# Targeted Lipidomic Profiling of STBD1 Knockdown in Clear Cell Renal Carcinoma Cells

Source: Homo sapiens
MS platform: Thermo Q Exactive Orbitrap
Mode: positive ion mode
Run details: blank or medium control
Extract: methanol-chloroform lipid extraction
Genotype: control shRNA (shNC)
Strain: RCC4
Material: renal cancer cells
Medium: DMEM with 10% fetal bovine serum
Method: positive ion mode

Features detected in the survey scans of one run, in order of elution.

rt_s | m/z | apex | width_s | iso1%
98 | 425.1975 | 3.7e4 | 18 | -
98 | 516.3885 | 3.5e4 | 9 | -
98 | 864.6256 | 3.4e4 | 15 | -
98 | 684.2026 | 3.0e4 | 18 | -
98 | 628.4993 | 2.6e4 | 8 | -
100 | 702.5364 | 4.7e5 | 13 | 43
100 | 688.5204 | 2.1e5 | 13 | 49
100 | 424.3632 | 1.6e5 | 11 | 29
100 | 776.5728 | 1.3e5 | 13 | -
100 | 253.2160 | 7.4e4 | 29 | -
100 | 310.3104 | 7.0e4 | 14 | -
100 | 330.3044 | 6.7e4 | 6 | -
100 | 254.2831 | 5.0e4 | 8 | -
100 | 380.3370 | 4.9e4 | 10 | -
100 | 241.2160 | 4.1e4 | 27 | -
100 | 330.5325 | 3.6e4 | 6 | -
100 | 739.4333 | 3.1e4 | 9 | -
100 | 517.4945 | 3.0e4 | 6 | -
100 | 397.2945 | 2.9e4 | 10 | -
100 | 227.2001 | 2.3e4 | 19 | -
102 | 352.3187 | 4.8e5 | 9 | -
102 | 466.3868 | 3.9e5 | 9 | 31
102 | 670.4677 | 2.7e5 | 14 | 40
102 | 644.4944 | 2.6e5 | 13 | 35
102 | 386.3989 | 2.4e5 | 11 | -
102 | 488.4311 | 1.6e5 | 13 | 40
102 | 374.3434 | 1.6e5 | 9 | -
102 | 284.3311 | 1.1e5 | 8 | -
102 | 363.3101 | 8.8e4 | 13 | -
102 | 692.4492 | 7.3e4 | 11 | 56
102 | 270.2143 | 7.0e4 | 51 | -
102 | 504.3077 | 3.3e4 | 11 | -
102 | 547.3593 | 3.2e4 | 17 | -
102 | 279.1956 | 2.8e4 | 11 | -
102 | 413.2666 | 2.8e4 | 24 | -
102 | 262.1801 | 2.6e4 | 17 | -
103 | 485.2899 | 2.2e5 | 8 | 21
103 | 454.2775 | 1.1e5 | 9 | -
103 | 364.8537 | 9.4e4 | 21 | 45
103 | 470.2514 | 8.5e4 | 8 | -
103 | 339.3450 | 6.8e4 | 14 | -
103 | 652.4183 | 6.5e4 | 11 | -
103 | 496.4208 | 5.8e4 | 19 | -
103 | 390.3575 | 4.7e4 | 6 | -
103 | 208.1331 | 2.7e4 | 25 | -
105 | 600.4682 | 3.1e5 | 11 | 26
105 | 523.2460 | 1.4e5 | 9 | -
105 | 300.3259 | 1.2e5 | 13 | -
105 | 492.3637 | 6.1e4 | 8 | -
105 | 663.4540 | 4.0e4 | 24 | -
106 | 556.4425 | 2.7e5 | 14 | 36
106 | 356.3338 | 1.6e5 | 8 | -
106 | 473.4678 | 7.6e4 | 9 | -
106 | 241.1796 | 6.2e4 | 48 | -
106 | 252.2037 | 4.4e4 | 18 | -
108 | 518.3220 | 4.2e5 | 8 | 20
108 | 378.3342 | 2.5e5 | 9 | -
108 | 314.3415 | 1.5e5 | 11 | -
108 | 465.3784 | 6.5e4 | 11 | -
108 | 444.3886 | 6.1e4 | 13 | -
108 | 279.1227 | 5.2e4 | 10 | -
109 | 569.2303 | 3.7e5 | 13 | 32
109 | 263.1275 | 2.4e5 | 11 | 20
109 | 411.1801 | 2.4e5 | 13 | 27
109 | 307.1175 | 2.3e5 | 11 | -
109 | 356.3291 | 2.2e5 | 10 | -
109 | 356.3751 | 2.1e5 | 10 | -
109 | 356.3705 | 1.8e5 | 6 | -
109 | 256.1187 | 1.2e5 | 10 | -
109 | 511.3882 | 1.2e5 | 11 | -
109 | 400.3576 | 1.1e5 | 10 | -
109 | 671.3394 | 1.1e5 | 11 | -
109 | 454.2930 | 1.0e5 | 14 | -
109 | 635.3361 | 9.5e4 | 6 | -
109 | 293.2949 | 8.5e4 | 8 | -
109 | 356.9076 | 8.2e4 | 14 | -
109 | 339.2894 | 8.1e4 | 16 | -
109 | 368.4252 | 5.6e4 | 6 | -
109 | 869.7037 | 4.9e4 | 9 | -
109 | 264.1956 | 4.2e4 | 27 | -
109 | 249.1849 | 3.6e4 | 27 | -
109 | 341.2677 | 2.8e4 | 22 | -
111 | 438.3790 | 5.7e5 | 13 | 22
111 | 576.3333 | 5.6e5 | 11 | 37
111 | 553.2564 | 4.1e5 | 11 | 40
111 | 512.4163 | 2.7e5 | 13 | -
111 | 867.5978 | 2.4e5 | 6 | -
111 | 631.6116 | 1.6e5 | 11 | 60
111 | 687.3561 | 1.2e5 | 9 | -
111 | 527.3872 | 1.0e5 | 11 | -
111 | 560.3115 | 9.7e4 | 11 | -
111 | 492.3076 | 9.5e4 | 8 | -
111 | 352.2459 | 6.5e4 | 20 | -
111 | 749.3269 | 6.4e4 | 9 | -
111 | 372.3836 | 6.0e4 | 8 | -
111 | 255.1953 | 5.5e4 | 46 | -
111 | 448.3377 | 5.0e4 | 10 | -
111 | 269.2473 | 4.5e4 | 36 | -
111 | 283.1749 | 4.4e4 | 27 | -
113 | 270.3153 | 6.1e5 | 9 | 18
113 | 529.5299 | 5.7e5 | 11 | 32
113 | 575.3118 | 4.7e5 | 11 | 30
113 | 589.3278 | 4.6e5 | 13 | 25
113 | 256.2997 | 4.4e5 | 9 | 21
113 | 562.3167 | 4.0e5 | 11 | 34
113 | 242.2840 | 4.0e5 | 8 | 25
113 | 426.3577 | 3.8e5 | 11 | 30
113 | 544.3372 | 3.2e5 | 11 | 29
113 | 529.4329 | 2.1e5 | 9 | -
113 | 566.3489 | 1.9e5 | 10 | -
113 | 550.3517 | 1.3e5 | 8 | -
113 | 341.3048 | 1.0e5 | 16 | -
113 | 609.3402 | 1.0e5 | 11 | -
113 | 421.3524 | 9.6e4 | 14 | -
113 | 408.2876 | 8.2e4 | 13 | -
113 | 672.5257 | 7.0e4 | 19 | -
113 | 1057.7908 | 6.3e4 | 6 | -
113 | 611.3385 | 6.2e4 | 8 | -
113 | 636.9811 | 5.5e4 | 16 | -
113 | 485.5047 | 5.1e4 | 8 | -
113 | 548.3728 | 4.9e4 | 8 | -
113 | 296.3059 | 4.1e4 | 10 | -
113 | 636.4791 | 3.9e4 | 17 | -
114 | 480.3086 | 3.3e5 | 16 | 24
114 | 468.3899 | 2.8e5 | 11 | 28
114 | 336.3260 | 2.5e5 | 11 | 27
114 | 636.4239 | 2.2e5 | 11 | -
114 | 392.3132 | 2.2e5 | 13 | 28
114 | 394.3528 | 2.0e5 | 13 | -
114 | 583.3248 | 1.9e5 | 8 | -
114 | 348.2872 | 1.4e5 | 11 | -
114 | 344.3159 | 1.3e5 | 10 | -
114 | 352.3073 | 1.0e5 | 8 | -
114 | 326.3051 | 8.8e4 | 11 | -
114 | 628.4999 | 7.3e4 | 11 | -
114 | 658.4057 | 7.1e4 | 6 | -
114 | 354.3367 | 7.1e4 | 6 | -
114 | 613.3519 | 6.9e4 | 13 | -
114 | 326.3416 | 6.7e4 | 8 | -
114 | 388.3784 | 6.2e4 | 10 | -
114 | 354.4093 | 6.1e4 | 11 | -
114 | 364.2609 | 5.0e4 | 9 | -
114 | 425.3667 | 4.6e4 | 6 | -
114 | 791.5921 | 4.1e4 | 10 | -
116 | 486.3464 | 2.2e5 | 11 | -
116 | 508.3037 | 1.3e5 | 10 | -
116 | 392.2927 | 1.2e5 | 16 | -
116 | 480.4640 | 9.8e4 | 10 | -
116 | 584.4741 | 9.3e4 | 14 | -
116 | 407.3349 | 6.3e4 | 32 | -
116 | 498.3710 | 6.1e4 | 10 | -
116 | 665.5006 | 6.0e4 | 18 | 88
116 | 308.2947 | 5.9e4 | 11 | -
116 | 335.2944 | 5.9e4 | 11 | -
116 | 747.5662 | 5.1e4 | 10 | -
116 | 287.1406 | 4.9e4 | 6 | -
116 | 598.3875 | 3.9e4 | 13 | -
117 | 696.3799 | 3.8e5 | 11 | 29
117 | 509.3346 | 2.2e5 | 11 | 36
117 | 344.3523 | 1.9e5 | 11 | 27
117 | 531.3160 | 1.7e5 | 10 | 19
117 | 372.3473 | 1.5e5 | 13 | 23
117 | 296.3312 | 1.4e5 | 11 | 22
117 | 390.2768 | 1.2e5 | 13 | -
117 | 469.3418 | 8.7e4 | 10 | -
117 | 1295.5870 | 5.9e4 | 6 | 86
117 | 396.3585 | 5.8e4 | 10 | -
117 | 581.2427 | 4.9e4 | 10 | -
117 | 350.3265 | 4.8e4 | 6 | -
117 | 340.3573 | 4.8e4 | 11 | -
117 | 599.3043 | 3.5e4 | 10 | -
117 | 399.3083 | 3.1e4 | 10 | -
117 | 434.3629 | 2.9e4 | 8 | -
119 | 374.3030 | 5.3e5 | 13 | 20
119 | 681.3433 | 5.2e5 | 11 | -
119 | 668.3480 | 4.3e5 | 11 | 36
119 | 724.4107 | 3.6e5 | 13 | 56
119 | 682.3674 | 3.4e5 | 11 | 43
119 | 700.3143 | 2.2e5 | 11 | 36
119 | 480.3453 | 1.4e5 | 13 | -
119 | 697.3621 | 1.3e5 | 11 | -
119 | 710.3949 | 1.2e5 | 11 | 57
119 | 526.3149 | 1.2e5 | 11 | 28
119 | 333.2999 | 9.2e4 | 10 | -
119 | 695.3591 | 8.0e4 | 10 | -
119 | 418.3680 | 7.6e4 | 10 | 35
119 | 370.3317 | 6.9e4 | 10 | -
119 | 282.3155 | 6.9e4 | 11 | -
119 | 384.3470 | 5.9e4 | 32 | 23
119 | 680.3486 | 5.3e4 | 11 | -
119 | 380.3371 | 4.9e4 | 10 | -
119 | 776.3668 | 3.8e4 | 11 | -
120 | 540.4475 | 7.2e4 | 19 | -
120 | 319.2844 | 5.3e4 | 10 | -
120 | 268.3000 | 3.2e4 | 11 | -
120 | 762.4942 | 2.9e4 | 11 | -
120 | 398.3629 | 2.6e4 | 8 | -
120 | 360.3627 | 2.6e4 | 8 | -
122 | 502.3746 | 1.6e5 | 11 | 33
122 | 692.4168 | 1.5e5 | 11 | 46
122 | 675.3893 | 7.3e4 | 15 | 39
122 | 727.2743 | 2.7e4 | 10 | -
122 | 776.5116 | 2.3e4 | 10 | -
124 | 429.4420 | 1.0e5 | 13 | 32
124 | 348.3263 | 9.2e4 | 11 | 34
124 | 510.3564 | 8.3e4 | 13 | -
124 | 310.3106 | 6.6e4 | 8 | 27
124 | 499.3726 | 5.6e4 | 15 | -
124 | 368.3891 | 5.5e4 | 11 | 35
124 | 698.3647 | 4.8e4 | 13 | -
124 | 521.3855 | 4.4e4 | 11 | -
124 | 695.3930 | 3.5e4 | 11 | -
124 | 666.4351 | 3.4e4 | 16 | -
124 | 565.4117 | 3.1e4 | 13 | 61
124 | 316.2309 | 2.6e4 | 10 | -
125 | 482.3613 | 5.4e5 | 11 | 25
125 | 327.3736 | 6.8e4 | 18 | -
125 | 404.3161 | 3.9e4 | 11 | -
125 | 473.4685 | 3.6e4 | 11 | -
125 | 713.3460 | 3.2e4 | 10 | 45
125 | 506.3617 | 2.4e4 | 13 | -
127 | 438.2985 | 5.1e5 | 10 | 21
127 | 477.3594 | 6.3e4 | 17 | 57
127 | 543.3983 | 4.4e4 | 13 | -
127 | 460.2818 | 3.5e4 | 8 | -
127 | 504.3427 | 3.4e4 | 13 | -
127 | 482.2627 | 3.2e4 | 11 | -
127 | 286.2743 | 2.9e4 | 10 | -
129 | 455.8476 | 2.9e4 | 12 | -
129 | 521.8874 | 2.5e4 | 13 | -
130 | 284.2951 | 2.1e5 | 12 | 22
130 | 270.3157 | 5.9e4 | 12 | -
130 | 556.3986 | 3.1e4 | 12 | -
130 | 674.4651 | 2.3e4 | 11 | -
132 | 508.3773 | 1.4e5 | 12 | 28
132 | 553.2572 | 6.0e4 | 15 | -
132 | 490.4474 | 5.8e4 | 12 | 32
134 | 338.3419 | 2.5e5 | 23 | 22
134 | 464.3145 | 1.3e5 | 10 | 27
134 | 440.3146 | 1.1e5 | 12 | 23
134 | 455.3464 | 6.1e4 | 13 | -
134 | 892.6580 | 5.2e4 | 15 | -
134 | 578.4793 | 2.5e4 | 13 | -
135 | 351.3234 | 1.9e5 | 10 | -
135 | 848.6317 | 9.4e4 | 13 | 46
135 | 694.5219 | 6.7e4 | 21 | 81
135 | 650.4401 | 4.2e4 | 15 | 42
135 | 841.1178 | 2.4e4 | 25 | -
137 | 446.4209 | 4.5e5 | 12 | 28
137 | 468.4034 | 2.1e5 | 12 | 27
137 | 767.5696 | 3.1e4 | 12 | 80
137 | 433.3326 | 2.6e4 | 10 | -
137 | 720.4815 | 2.5e4 | 11 | -
139 | 424.3764 | 5.1e5 | 10 | 27
139 | 453.2293 | 2.8e5 | 46 | 16
139 | 804.6055 | 1.5e5 | 13 | 41
139 | 407.2559 | 1.4e5 | 10 | 31
139 | 352.1085 | 1.1e5 | 48 | 11
139 | 501.4995 | 7.4e4 | 13 | 42
139 | 463.2226 | 4.3e4 | 11 | -
139 | 466.3305 | 3.3e4 | 10 | -
139 | 411.1716 | 2.8e4 | 13 | -
139 | 620.1269 | 2.6e4 | 30 | -
139 | 545.5264 | 2.5e4 | 20 | -
139 | 649.8120 | 2.3e4 | 21 | -
139 | 378.3344 | 2.3e4 | 11 | -
139 | 512.3724 | 2.2e4 | 8 | -
139 | 217.1047 | 2.2e4 | 48 | -
140 | 370.4045 | 3.7e5 | 11 | 25
140 | 534.4524 | 2.4e5 | 10 | 36
140 | 447.2483 | 2.1e5 | 11 | 23
140 | 716.5526 | 1.9e5 | 11 | 41
140 | 439.2137 | 1.9e5 | 49 | 18
140 | 760.5792 | 1.7e5 | 11 | 34
140 | 299.2582 | 1.3e5 | 11 | 20
140 | 323.3422 | 1.2e5 | 10 | 23
140 | 698.4996 | 4.9e4 | 13 | 60
140 | 745.5561 | 4.4e4 | 11 | 84
140 | 526.3882 | 3.5e4 | 8 | -
140 | 358.3979 | 3.5e4 | 8 | -
140 | 676.4556 | 3.2e4 | 16 | 43
140 | 840.6155 | 2.8e4 | 16 | -
140 | 848.1257 | 2.7e4 | 25 | -
140 | 891.6501 | 2.7e4 | 16 | 103
140 | 629.7955 | 2.5e4 | 26 | 94
140 | 228.2323 | 2.4e4 | 28 | -
140 | 340.3940 | 2.3e4 | 8 | -
140 | 425.2665 | 2.2e4 | 8 | -
142 | 380.3501 | 1.8e5 | 11 | 28
142 | 300.2898 | 9.3e4 | 10 | 23
142 | 338.0928 | 5.1e4 | 48 | -
142 | 818.6025 | 3.4e4 | 24 | 89
142 | 668.8246 | 3.1e4 | 18 | -
144 | 672.5265 | 1.6e5 | 13 | 39
144 | 312.3626 | 1.3e5 | 11 | 20
144 | 341.3529 | 8.9e4 | 10 | 28
144 | 358.3866 | 5.9e4 | 8 | -
144 | 425.1980 | 4.2e4 | 48 | -
144 | 358.3380 | 3.5e4 | 6 | -
144 | 664.1527 | 3.2e4 | 20 | -
144 | 268.2272 | 2.6e4 | 20 | -
144 | 537.3340 | 2.3e4 | 11 | -
145 | 723.5426 | 1.2e5 | 20 | 88
145 | 306.2044 | 3.7e4 | 13 | -
145 | 307.3107 | 3.6e4 | 8 | -
147 | 490.4598 | 2.5e5 | 11 | 29
147 | 313.3579 | 8.4e4 | 18 | 28
147 | 384.3837 | 4.3e4 | 15 | -
147 | 245.7334 | 4.0e4 | 11 | -
147 | 825.6114 | 3.2e4 | 25 | -
147 | 605.4515 | 3.2e4 | 10 | -
147 | 572.4193 | 2.4e4 | 11 | -
148 | 408.2935 | 4.2e5 | 10 | 29
148 | 355.3685 | 3.4e5 | 11 | 23
148 | 628.5002 | 1.5e5 | 13 | 35
148 | 321.3266 | 8.7e4 | 11 | 24
148 | 395.4363 | 7.8e4 | 10 | 26
148 | 796.5901 | 3.9e4 | 23 | 91
148 | 470.2157 | 3.6e4 | 10 | -
148 | 649.1432 | 3.1e4 | 16 | 102
148 | 619.7927 | 2.8e4 | 28 | -
148 | 330.2462 | 2.7e4 | 10 | -
148 | 869.6375 | 2.7e4 | 26 | 96
148 | 698.1757 | 2.7e4 | 30 | -
148 | 307.2268 | 2.4e4 | 13 | -
148 | 528.8950 | 2.2e4 | 13 | -
150 | 430.2756 | 1.4e5 | 10 | 26
150 | 428.3739 | 1.3e5 | 13 | 29
150 | 326.3056 | 7.1e4 | 11 | 23
150 | 427.3038 | 4.5e4 | 11 | -
150 | 506.3804 | 4.0e4 | 15 | 76
150 | 774.5752 | 3.7e4 | 23 | 96
150 | 371.1016 | 3.7e4 | 12 | -
150 | 328.3576 | 2.8e4 | 10 | -
150 | 550.4068 | 2.4e4 | 13 | -
151 | 314.3419 | 4.3e5 | 12 | 21
151 | 584.4742 | 1.3e5 | 13 | 30
151 | 546.3539 | 1.2e5 | 13 | 31
153 | 346.3472 | 7.3e4 | 12 | 23
153 | 395.3641 | 4.6e4 | 12 | 28
153 | 950.6998 | 3.0e4 | 13 | 39
153 | 847.6241 | 3.0e4 | 13 | -
153 | 614.3426 | 2.3e4 | 12 | -
155 | 354.3370 | 5.0e5 | 12 | 26
155 | 336.3264 | 3.1e5 | 12 | 24
155 | 392.2929 | 1.7e5 | 12 | 23
155 | 540.4481 | 1.1e5 | 12 | 33
155 | 398.3745 | 7.5e4 | 12 | 22
155 | 579.5448 | 6.5e4 | 13 | 38
155 | 319.2996 | 4.3e4 | 10 | 32
155 | 462.3540 | 3.9e4 | 13 | -
155 | 399.3949 | 3.7e4 | 12 | -
155 | 212.2010 | 3.4e4 | 10 | -
155 | 342.3734 | 2.9e4 | 15 | -
155 | 413.4106 | 2.8e4 | 20 | -
155 | 340.3579 | 2.6e4 | 10 | -
155 | 634.4683 | 2.4e4 | 28 | 112
156 | 557.5627 | 1.9e5 | 13 | 36
156 | 752.5639 | 1.4e5 | 23 | 86
156 | 550.3879 | 8.7e4 | 13 | 34
156 | 484.3672 | 5.0e4 | 15 | -
158 | 482.3251 | 2.9e5 | 10 | 29
158 | 826.1127 | 4.2e4 | 25 | -
158 | 526.2894 | 3.1e4 | 10 | -
158 | 504.3068 | 3.0e4 | 12 | -
158 | 399.3088 | 3.0e4 | 12 | -
158 | 683.1661 | 3.0e4 | 16 | 82
158 | 898.6582 | 2.4e4 | 27 | 96
158 | 732.1989 | 2.3e4 | 35 | -
160 | 374.3634 | 1.7e5 | 10 | 26
160 | 298.3472 | 1.3e5 | 10 | 23
160 | 496.4216 | 8.9e4 | 12 | 35
160 | 478.4394 | 7.6e4 | 13 | 35
160 | 369.3845 | 7.4e4 | 10 | 27
160 | 862.6481 | 5.4e4 | 12 | 53
160 | 906.6734 | 3.5e4 | 15 | 48
161 | 284.3315 | 1.9e5 | 12 | 22
161 | 668.4905 | 2.6e4 | 35 | -
161 | 605.1174 | 2.5e4 | 17 | -
163 | 452.3953 | 6.1e4 | 15 | 26
163 | 803.5982 | 4.4e4 | 25 | 85
163 | 260.2376 | 4.0e4 | 8 | -
163 | 408.3955 | 3.8e4 | 10 | 33
165 | 818.6219 | 7.1e4 | 15 | 46
165 | 372.3477 | 5.6e4 | 12 | -
167 | 724.5903 | 3.2e4 | 7 | 41
168 | 691.5304 | 2.9e5 | 10 | 45
168 | 353.2666 | 1.5e5 | 10 | 20
168 | 713.5124 | 1.2e5 | 10 | 40
168 | 690.5339 | 7.4e4 | 8 | -
168 | 713.5850 | 3.7e4 | 7 | -
168 | 520.1714 | 3.2e4 | 10 | -
168 | 590.7764 | 3.0e4 | 12 | -
168 | 876.6457 | 2.7e4 | 26 | 103
168 | 687.8382 | 2.7e4 | 20 | -
168 | 712.5155 | 2.7e4 | 10 | -
168 | 639.1398 | 2.6e4 | 34 | 155
168 | 729.4867 | 2.6e4 | 7 | -
168 | 717.5491 | 2.3e4 | 7 | -
170 | 781.5849 | 1.9e5 | 23 | 93
